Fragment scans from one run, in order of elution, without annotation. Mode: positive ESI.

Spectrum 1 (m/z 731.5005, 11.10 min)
161.121|5
164.025|6
195.101|8
197.016|9
225.057|5
234.159|6
238.061|5
247.080|5
250.115|6
251.090|5
255.169|7
259.072|5
272.208|5
276.074|5
277.081|8
277.139|5
278.081|5
291.107|13
296.247|6
308.271|5
348.247|7
367.162|6
428.245|6
476.327|5
485.418|6
565.131|6
591.492|11
615.493|6
664.576|5
671.445|10
687.498|6
700.492|14
701.491|100
702.493|43
703.499|7
731.499|60

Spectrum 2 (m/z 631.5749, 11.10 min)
115.964|5
121.065|8
133.085|5
140.072|6
211.136|6
252.110|6
274.101|5
283.263|14
309.985|5
344.193|5
364.277|4
391.196|6
569.531|6
575.522|5
610.562|5
629.562|7
631.574|100

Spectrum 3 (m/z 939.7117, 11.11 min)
111.113|1
125.018|2
153.073|2
176.068|1
189.173|2
197.081|1
201.168|2
216.093|1
282.253|2
283.266|7
284.268|6
285.276|2
293.160|2
303.177|2
309.276|5
310.273|2
311.292|2
341.148|2
355.323|2
371.179|2
541.342|1
545.284|2
602.020|2
831.529|1
939.714|100

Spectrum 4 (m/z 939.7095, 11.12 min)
207.133|1
213.146|1
237.152|2
268.260|1
273.263|2
277.109|1
283.262|11
284.267|3
285.288|2
291.111|1
307.221|1
309.278|9
310.280|6
311.280|3
354.337|1
355.135|1
362.124|1
370.043|1
466.971|1
829.609|1
871.669|1
936.737|1
939.710|100

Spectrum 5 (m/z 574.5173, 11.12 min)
110.056|6
124.048|9
153.090|5
163.150|5
169.076|6
195.110|8
225.046|5
226.965|5
247.209|5
249.065|7
258.001|5
283.265|5
296.296|11
304.255|7
318.274|6
403.188|5
445.251|6
464.398|5
530.775|5
539.359|5
574.517|100

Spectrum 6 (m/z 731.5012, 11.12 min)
125.061|5
164.917|7
188.083|5
209.019|7
211.125|5
238.060|5
264.041|5
274.099|5
277.085|6
278.098|8
291.101|25
292.108|12
293.097|5
295.256|5
296.247|7
347.150|5
361.161|9
495.288|5
543.451|7
567.291|5
592.519|5
647.723|5
659.600|6
663.560|5
669.456|13
671.456|14
672.445|10
686.489|11
687.451|5
699.462|7
700.483|8
701.490|65
702.495|64
703.513|12
704.496|5
731.504|100

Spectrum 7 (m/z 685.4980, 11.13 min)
210.148|5
211.113|4
213.070|4
221.225|4
237.111|5
277.210|4
281.290|4
314.305|4
319.202|4
328.231|4
331.343|5
354.343|4
361.281|5
397.397|4
401.274|4
425.003|5
617.514|100
618.514|40
619.519|6
682.300|5
682.563|33
683.569|5
685.492|4

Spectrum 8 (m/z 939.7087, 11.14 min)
175.149|3
185.082|2
245.180|1
250.109|2
251.020|2
283.260|5
284.263|6
285.271|2
287.149|2
291.096|2
309.275|11
310.283|5
632.430|2
646.479|1
748.568|2
869.667|3
939.711|100

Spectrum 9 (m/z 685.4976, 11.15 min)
187.079|5
211.116|5
214.033|8
214.178|5
225.226|5
265.077|5
266.246|5
282.277|6
301.218|14
311.295|5
314.300|5
327.228|14
327.309|8
331.216|6
332.215|6
502.312|6
617.510|100
618.525|49
619.440|5
619.510|31
626.270|6
651.469|5
662.994|5
681.573|6
682.569|25
683.569|14

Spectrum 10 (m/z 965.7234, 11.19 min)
197.173|5
204.061|7
265.123|8
309.279|27
310.287|20
479.321|7
550.388|7
698.772|6
765.506|6
929.027|6
965.732|100

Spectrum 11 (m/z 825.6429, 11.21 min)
283.260|4
284.264|1
825.641|100

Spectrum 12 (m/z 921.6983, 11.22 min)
149.134|2
153.069|2
156.072|3
158.957|4
163.084|3
189.156|3
215.118|2
245.133|2
271.160|2
273.258|2
283.261|6
309.278|22
310.283|9
311.284|3
327.082|2
339.344|2
353.313|2
512.303|2
629.523|2
783.009|2
886.050|2
919.297|2
921.697|100

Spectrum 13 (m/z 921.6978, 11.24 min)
176.999|1
179.089|1
205.060|1
211.077|1
218.089|1
226.042|1
241.008|1
243.075|1
283.281|1
284.269|1
291.269|1
309.276|11
310.279|5
314.971|1
315.145|1
344.087|1
389.242|1
410.233|1
577.512|1
821.673|1
852.668|1
917.746|1
918.749|1
921.700|100

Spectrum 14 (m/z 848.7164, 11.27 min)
167.146|2
283.263|100
284.267|31
285.266|4
309.279|94
310.282|22
311.288|4
846.703|6
848.720|4

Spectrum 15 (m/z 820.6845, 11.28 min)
191.180|2
255.234|7
283.264|100
284.266|30
285.265|3
311.297|11
312.296|3
717.484|2
750.510|2
820.689|4

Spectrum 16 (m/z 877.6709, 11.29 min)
95.084|2
153.047|1
166.920|2
169.073|1
216.120|1
226.954|2
283.264|12
284.260|3
285.245|1
309.279|13
310.284|4
325.165|1
335.237|2
483.002|1
525.305|1
531.323|1
565.265|2
655.452|2
657.379|1
674.452|1
874.739|4
875.688|2
875.738|2
877.674|100

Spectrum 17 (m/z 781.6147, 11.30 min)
255.227|1
283.264|2
284.263|1
781.617|100

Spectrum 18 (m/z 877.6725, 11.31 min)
113.095|1
121.105|1
159.116|1
193.079|1
283.262|3
284.265|1
309.278|5
310.284|3
311.295|1
327.165|1
477.017|1
522.265|1
599.423|1
617.502|1
644.555|1
703.470|1
874.735|1
875.737|1
877.672|100

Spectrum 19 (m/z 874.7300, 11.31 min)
165.033|2
283.260|11
284.270|4
309.277|100
310.282|34
311.288|6
872.713|5
874.733|5

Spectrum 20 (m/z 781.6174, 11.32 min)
283.263|1
284.267|1
781.617|100

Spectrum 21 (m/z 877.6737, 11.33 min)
283.261|1
309.277|4
310.281|3
311.287|1
877.673|100

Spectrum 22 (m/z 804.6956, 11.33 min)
120.007|7
144.043|5
149.133|6
167.180|4
175.148|6
200.946|5
206.892|5
210.009|4
239.107|5
277.215|5
283.264|100
284.268|19
307.266|4
309.282|38
311.288|6
311.320|5
315.101|6
325.275|7
335.181|4
378.126|4
421.218|4
475.230|5
669.337|4
800.581|4
804.692|15

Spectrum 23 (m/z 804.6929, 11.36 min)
119.086|2
161.026|2
177.114|3
255.232|3
281.259|2
283.263|100
284.269|16
285.271|5
309.279|65
310.280|11
328.290|2
441.367|2
804.685|10

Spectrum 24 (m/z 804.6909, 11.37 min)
255.232|3
283.263|100
284.268|19
285.268|3
309.277|66
310.283|20
311.287|3
802.685|2
804.690|6

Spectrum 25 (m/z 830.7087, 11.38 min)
109.107|8
121.109|5
147.119|6
153.127|5
164.150|4
167.108|4
175.141|5
186.053|6
189.019|5
235.205|7
248.239|7
281.250|10
283.157|5
283.262|36
302.285|5
309.279|100
310.293|15
312.283|6
314.138|4
323.148|5
335.008|7
338.091|6
413.249|4
479.311|4
548.426|5
558.439|5
629.001|5
718.974|5
739.422|4
763.550|4
764.599|4
769.521|4
787.031|6
828.123|4
830.698|6

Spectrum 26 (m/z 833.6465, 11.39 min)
122.974|1
125.097|1
142.935|2
151.043|1
209.095|1
216.136|1
236.139|1
238.957|1
239.146|1
267.156|1
269.168|1
281.247|1
283.264|4
284.268|2
309.278|7
310.279|4
311.298|1
345.127|1
355.065|1
371.193|1
393.141|1
429.293|1
467.263|1
493.295|1
521.382|1
537.374|1
559.524|1
594.985|1
645.555|1
660.582|1
679.602|1
751.095|1
769.467|1
830.729|2
831.694|2
833.646|100

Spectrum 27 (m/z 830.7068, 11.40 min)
135.110|2
163.148|2
177.113|2
213.106|3
231.281|3
283.229|3
283.263|21
284.267|7
294.134|2
309.279|100
310.286|27
311.290|4
371.177|2
488.328|2
635.266|2
678.607|2
679.602|3
695.562|3
769.020|3
827.540|3
827.624|2
828.688|2

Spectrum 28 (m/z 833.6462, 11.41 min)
283.262|1
309.279|2
310.280|2
551.398|1
830.719|1
833.648|100

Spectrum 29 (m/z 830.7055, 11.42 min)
283.267|5
309.279|100
310.281|19
311.283|5
353.300|3

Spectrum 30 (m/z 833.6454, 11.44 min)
309.279|1
310.281|1
833.646|100

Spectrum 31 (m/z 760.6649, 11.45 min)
133.075|4
174.101|3
189.107|3
190.123|4
191.025|4
200.128|4
211.097|4
230.070|3
235.127|3
241.180|3
245.082|3
255.230|18
283.263|100
283.328|3
284.264|16
309.277|28
310.279|5
311.305|6
312.294|6
323.155|5
351.215|4
352.217|3
363.190|3
488.319|4
505.349|6
506.347|7
527.485|3
551.507|5
635.966|3
690.583|3
691.536|3
691.584|4
693.552|5
699.482|4
757.581|3
760.666|6

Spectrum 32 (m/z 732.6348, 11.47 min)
255.234|3
283.263|100
284.266|19
311.297|4
312.301|2
701.487|7
702.496|5

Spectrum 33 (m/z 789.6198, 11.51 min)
211.092|1
283.262|2
284.268|1
309.278|4
310.282|1
505.349|1
786.567|1
786.668|1
787.607|2
787.694|1
789.620|100

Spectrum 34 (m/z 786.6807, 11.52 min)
116.989|2
175.147|2
211.094|4
224.109|2
245.238|2
283.262|20
284.267|5
309.278|100
309.834|2
310.280|28
311.290|7
369.127|2
505.352|7
564.997|2
599.513|2
650.623|3
783.570|6
784.541|3
786.681|7

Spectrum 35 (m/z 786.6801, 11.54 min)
283.261|3
309.279|100
310.282|23
783.632|2

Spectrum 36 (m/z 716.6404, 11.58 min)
95.085|11
123.117|9
133.083|8
138.027|6
165.014|6
195.097|7
209.160|7
225.087|6
255.238|22
256.236|8
257.143|11
283.261|100
284.268|39
309.278|35
324.190|6
363.233|12
412.258|7
695.518|6
699.173|7
714.493|12
716.631|18

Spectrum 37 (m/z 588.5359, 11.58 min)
116.987|3
209.071|3
217.016|3
253.004|3
271.156|2
278.243|3
279.233|2
293.257|2
296.297|6
297.294|2
318.268|2
370.121|3
426.178|2
445.209|2
457.150|2
503.987|2
512.374|2
544.474|2
546.973|2
548.988|2
588.535|100

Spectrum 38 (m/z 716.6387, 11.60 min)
97.097|2
115.075|3
151.077|3
151.093|4
163.108|3
171.120|4
214.023|2
219.175|3
241.160|4
242.077|2
255.230|7
257.074|3
263.234|2
283.265|100
284.269|10
309.280|35
310.287|6
311.290|6
337.303|3
345.176|4
368.362|2
377.300|3
437.308|2
443.653|3
452.007|4
461.344|3
463.386|2
569.196|3
575.965|2
698.557|3
714.489|2
714.604|2
715.012|3
716.634|8

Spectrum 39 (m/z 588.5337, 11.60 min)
162.996|3
173.041|2
196.102|2
215.192|3
258.959|2
296.298|3
304.258|2
316.977|2
318.281|2
489.284|2
524.274|3
527.312|2
560.016|2
588.541|100

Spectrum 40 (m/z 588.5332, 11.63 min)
172.012|4
192.139|6
219.018|3
237.985|4
250.159|5
293.187|4
296.293|3
310.302|3
318.274|8
333.072|4
366.281|3
391.245|4
421.233|3
451.235|3
522.501|5
529.257|4
558.023|3
586.489|3
588.534|100

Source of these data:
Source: Actinomycetes
Preparation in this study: Actinomycete culture extracts (ethyl acetate, DCM/MeOH and other fractions); UltiMate 3000 UPLC with Bruker Maxis Q-TOF, ESI.
Study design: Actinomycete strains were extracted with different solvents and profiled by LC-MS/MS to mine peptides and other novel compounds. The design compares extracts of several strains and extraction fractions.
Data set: T ISH SEVEN STRAIN MODELLING
